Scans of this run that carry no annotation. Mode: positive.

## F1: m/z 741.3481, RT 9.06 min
{"mass_to_charge": [167.090, 168.089, 221.128, 225.090, 239.147, 281.110, 282.113, 285.063, 299.126, 300.121, 301.123, 313.244, 345.044, 355.148, 356.148, 359.102, 360.108, 415.124],
 "y": [45, 12, 16, 24, 28, 42, 12, 12, 100, 21, 19, 12, 15, 17, 12, 55, 24, 30]}

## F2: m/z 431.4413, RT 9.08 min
{"mass_to_charge": [137.081, 151.110, 165.125, 167.105, 168.112, 175.113, 177.130, 189.129, 191.145, 193.124, 205.129, 205.165, 207.149, 221.167, 235.183, 249.199, 429.351, 429.454],
 "y": [11, 24, 55, 100, 17, 13, 34, 25, 21, 21, 13, 22, 13, 10, 10, 12, 12, 12]}

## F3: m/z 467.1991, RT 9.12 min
{"mass_to_charge": [135.151, 149.076, 151.071, 167.090, 210.182, 225.094, 226.085, 227.087, 301.196, 310.378, 343.085, 345.056, 345.087, 361.102, 362.106, 431.177, 451.443, 467.196],
 "y": [4, 6, 7, 7, 4, 5, 5, 6, 4, 4, 5, 4, 7, 33, 4, 8, 4, 100]}

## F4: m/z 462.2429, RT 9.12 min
{"mass_to_charge": [147.096, 149.076, 167.091, 207.079, 223.104, 225.091, 227.091, 299.123, 325.064, 341.093, 342.090, 343.070, 344.071, 359.104, 360.107, 361.104, 429.182, 430.175],
 "y": [4, 20, 28, 5, 6, 24, 6, 5, 5, 21, 7, 6, 6, 100, 18, 12, 7, 8]}

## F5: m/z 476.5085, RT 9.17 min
{"mass_to_charge": [151.109, 165.090, 165.124, 167.105, 168.108, 179.109, 189.132, 193.125, 195.145, 203.149, 207.147, 208.152, 217.166, 221.164, 235.176, 413.425, 431.442, 432.440],
 "y": [31, 13, 11, 100, 9, 20, 12, 23, 9, 8, 22, 6, 11, 11, 10, 9, 62, 17]}

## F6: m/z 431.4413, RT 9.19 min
{"mass_to_charge": [137.091, 147.111, 151.107, 161.095, 161.130, 165.088, 165.124, 167.106, 168.112, 179.106, 179.148, 181.124, 189.129, 191.147, 193.127, 203.147, 207.146, 221.163],
 "y": [20, 8, 34, 18, 8, 31, 30, 100, 13, 9, 10, 10, 13, 9, 16, 13, 24, 10]}

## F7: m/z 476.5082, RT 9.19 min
{"mass_to_charge": [151.109, 165.088, 165.126, 167.106, 168.111, 175.112, 177.127, 179.109, 181.123, 189.133, 193.128, 203.148, 207.145, 217.169, 221.165, 413.428, 431.440, 432.445],
 "y": [28, 13, 14, 100, 8, 7, 7, 13, 7, 9, 11, 10, 28, 8, 12, 12, 54, 28]}

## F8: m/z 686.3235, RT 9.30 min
{"mass_to_charge": [223.112, 224.112, 225.092, 267.059, 281.105, 285.072, 287.065, 299.123, 300.129, 329.245, 355.142, 356.145, 357.136, 359.111, 371.179, 372.181, 373.159, 429.166],
 "y": [54, 17, 49, 11, 19, 33, 18, 77, 21, 11, 100, 67, 20, 23, 11, 15, 14, 12]}

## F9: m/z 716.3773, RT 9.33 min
{"mass_to_charge": [223.110, 225.093, 237.127, 238.130, 239.127, 285.070, 297.148, 299.124, 300.124, 301.125, 341.084, 355.144, 356.147, 357.140, 359.101, 371.181, 373.157, 429.176],
 "y": [19, 30, 76, 17, 15, 31, 13, 63, 14, 14, 23, 100, 32, 23, 60, 18, 15, 24]}

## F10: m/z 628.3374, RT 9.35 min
{"mass_to_charge": [95.107, 167.095, 223.107, 225.093, 226.090, 227.111, 281.106, 282.111, 283.109, 285.066, 299.122, 300.124, 301.118, 355.147, 356.129, 357.145, 359.105, 429.175],
 "y": [13, 17, 34, 44, 20, 13, 27, 18, 14, 25, 100, 30, 30, 37, 11, 16, 25, 16]}

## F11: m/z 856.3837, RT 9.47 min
{"mass_to_charge": [223.110, 285.070, 299.124, 301.124, 355.145, 356.147, 357.140, 358.144, 359.104, 359.143, 360.102, 361.101, 372.177, 373.172, 429.176, 430.175, 431.174, 856.381],
 "y": [17, 23, 31, 27, 51, 51, 76, 33, 24, 19, 20, 31, 16, 19, 17, 14, 21, 100]}

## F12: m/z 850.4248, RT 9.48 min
{"mass_to_charge": [223.110, 224.112, 225.089, 281.107, 285.069, 286.075, 299.126, 300.124, 301.125, 355.143, 356.146, 357.145, 359.104, 360.104, 361.103, 371.179, 373.163, 429.181],
 "y": [31, 8, 19, 10, 26, 10, 43, 17, 9, 100, 32, 17, 40, 12, 9, 23, 15, 27]}

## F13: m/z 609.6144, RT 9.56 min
{"mass_to_charge": [109.126, 111.068, 122.134, 126.102, 153.162, 165.126, 166.129, 166.150, 177.129, 181.161, 189.129, 203.147, 205.166, 223.136, 282.340, 342.264, 427.446, 429.470],
 "y": [6, 9, 6, 5, 5, 100, 11, 7, 8, 35, 7, 7, 8, 6, 6, 5, 15, 7]}

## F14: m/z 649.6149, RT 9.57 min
{"mass_to_charge": [161.174, 190.107, 203.184, 204.158, 205.151, 222.170, 227.199, 271.201, 280.254, 331.311, 333.267, 457.345, 468.450, 617.471, 646.637, 647.531, 647.624, 649.616],
 "y": [7, 8, 8, 14, 6, 13, 7, 7, 10, 7, 7, 6, 28, 6, 9, 9, 19, 100]}

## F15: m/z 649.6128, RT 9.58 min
{"mass_to_charge": [132.130, 137.126, 145.118, 149.167, 204.157, 215.919, 251.181, 285.267, 333.247, 415.236, 468.455, 469.447, 497.415, 646.649, 647.541, 647.605, 647.654, 649.616],
 "y": [9, 8, 9, 8, 18, 8, 9, 8, 8, 9, 31, 8, 8, 16, 23, 16, 15, 100]}

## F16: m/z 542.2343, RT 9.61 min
{"mass_to_charge": [149.075, 149.093, 167.092, 168.095, 169.091, 283.113, 284.112, 299.126, 300.124, 301.121, 302.125, 303.121, 347.048, 348.049, 349.041, 362.096, 419.118, 542.235],
 "y": [8, 8, 23, 6, 9, 12, 6, 18, 26, 45, 26, 15, 6, 9, 5, 9, 8, 100]}

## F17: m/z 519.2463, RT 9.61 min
{"mass_to_charge": [99.066, 149.074, 163.106, 167.090, 168.093, 225.094, 239.148, 241.190, 281.114, 282.118, 283.094, 285.067, 299.126, 300.128, 327.033, 345.049, 359.103, 413.904],
 "y": [11, 11, 9, 51, 14, 19, 12, 9, 27, 18, 23, 10, 100, 22, 11, 31, 11, 9]}

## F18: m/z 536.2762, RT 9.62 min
{"mass_to_charge": [149.077, 167.090, 168.092, 223.109, 225.091, 239.145, 281.112, 282.111, 299.125, 300.126, 301.123, 327.037, 345.048, 346.048, 359.102, 415.124, 416.127, 417.121],
 "y": [19, 39, 7, 6, 12, 10, 30, 6, 100, 27, 12, 7, 25, 8, 13, 13, 7, 6]}

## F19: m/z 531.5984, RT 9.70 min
{"mass_to_charge": [111.099, 157.135, 173.166, 189.161, 202.206, 205.147, 271.075, 317.230, 355.343, 381.382, 397.265, 398.316, 470.386, 487.504, 503.423, 529.395, 529.585, 531.598],
 "y": [7, 8, 10, 9, 9, 8, 7, 7, 8, 6, 7, 7, 8, 8, 8, 10, 10, 100]}

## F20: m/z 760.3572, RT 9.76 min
{"mass_to_charge": [223.110, 224.110, 225.091, 267.055, 281.111, 282.108, 285.070, 297.145, 299.124, 300.123, 301.127, 355.146, 356.143, 357.138, 359.102, 371.180, 373.165, 429.182],
 "y": [55, 12, 34, 12, 18, 11, 16, 11, 71, 16, 11, 100, 35, 28, 29, 22, 10, 20]}

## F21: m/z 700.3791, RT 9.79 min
{"mass_to_charge": [223.111, 225.090, 226.093, 239.147, 283.111, 285.070, 286.069, 299.124, 300.132, 341.082, 342.097, 355.145, 356.146, 357.143, 359.107, 360.103, 371.179, 429.184],
 "y": [42, 59, 21, 16, 15, 19, 17, 90, 25, 18, 21, 100, 35, 26, 53, 17, 30, 18]}

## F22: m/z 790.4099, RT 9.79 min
{"mass_to_charge": [167.088, 223.110, 237.131, 238.131, 281.109, 285.070, 299.126, 300.127, 355.144, 356.144, 357.144, 359.104, 360.104, 361.104, 371.182, 415.130, 429.179, 430.181],
 "y": [11, 10, 72, 26, 10, 23, 30, 18, 100, 25, 16, 51, 11, 9, 35, 10, 23, 17]}

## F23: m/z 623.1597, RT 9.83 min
{"mass_to_charge": [205.013, 212.959, 269.992, 290.012, 332.024, 352.035, 354.041, 394.052, 414.062, 416.057, 456.077, 458.086, 476.089, 478.088, 540.117, 541.137, 558.129, 623.162],
 "y": [9, 11, 8, 11, 22, 10, 10, 21, 30, 13, 24, 13, 30, 50, 100, 10, 39, 100]}

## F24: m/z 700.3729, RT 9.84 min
{"mass_to_charge": [167.091, 223.115, 225.091, 268.056, 269.041, 281.111, 285.071, 287.074, 299.125, 300.125, 355.144, 356.147, 357.146, 358.144, 359.103, 371.182, 373.190, 374.155],
 "y": [17, 42, 33, 15, 14, 16, 23, 14, 59, 31, 100, 45, 17, 21, 17, 32, 14, 14]}

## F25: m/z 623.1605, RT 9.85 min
{"mass_to_charge": [270.061, 290.987, 330.021, 332.027, 352.032, 353.012, 394.047, 414.063, 416.061, 417.061, 456.078, 476.092, 478.088, 540.122, 541.130, 558.130, 620.608, 623.157],
 "y": [11, 15, 10, 16, 16, 10, 17, 15, 16, 10, 22, 33, 42, 84, 11, 31, 10, 100]}

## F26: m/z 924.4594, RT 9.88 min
{"mass_to_charge": [223.112, 285.070, 299.125, 300.125, 341.087, 355.144, 356.146, 357.143, 359.106, 360.104, 361.099, 371.178, 372.178, 373.168, 429.176, 430.178, 431.178, 445.213],
 "y": [17, 13, 34, 8, 8, 100, 31, 18, 34, 13, 9, 48, 18, 15, 43, 18, 9, 17]}

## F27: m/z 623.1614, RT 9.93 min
{"mass_to_charge": [126.012, 290.007, 352.034, 354.028, 392.053, 394.056, 414.070, 417.060, 456.086, 476.091, 478.086, 520.103, 540.115, 541.108, 542.124, 558.126, 621.527, 623.156],
 "y": [8, 11, 11, 9, 7, 7, 15, 8, 14, 13, 27, 9, 83, 9, 8, 32, 7, 100]}

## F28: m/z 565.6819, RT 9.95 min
{"mass_to_charge": [125.115, 227.249, 247.143, 277.273, 281.348, 282.337, 283.341, 299.360, 300.368, 310.375, 311.377, 327.222, 327.405, 563.234, 563.535],
 "y": [4, 4, 5, 4, 12, 100, 22, 11, 5, 90, 15, 5, 17, 4, 5]}

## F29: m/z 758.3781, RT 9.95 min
{"mass_to_charge": [149.077, 167.092, 225.089, 239.144, 240.151, 281.112, 282.110, 299.126, 300.132, 301.128, 341.092, 355.148, 359.105, 360.107, 415.124, 429.178, 430.173, 503.213],
 "y": [12, 34, 29, 28, 12, 24, 11, 100, 27, 12, 15, 25, 46, 17, 28, 33, 11, 15]}

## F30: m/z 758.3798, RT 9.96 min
{"mass_to_charge": [167.092, 225.090, 239.146, 240.146, 281.110, 299.125, 300.125, 301.124, 341.085, 355.144, 356.148, 359.105, 360.104, 415.123, 416.123, 429.182, 430.180, 503.213],
 "y": [42, 36, 37, 14, 24, 100, 26, 12, 12, 31, 12, 39, 13, 39, 15, 23, 14, 20]}

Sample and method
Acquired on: maXis
Run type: blank
Method: maXis Q-TOF, C18, positive ESI
Project: 3DAtta texana fungus garden
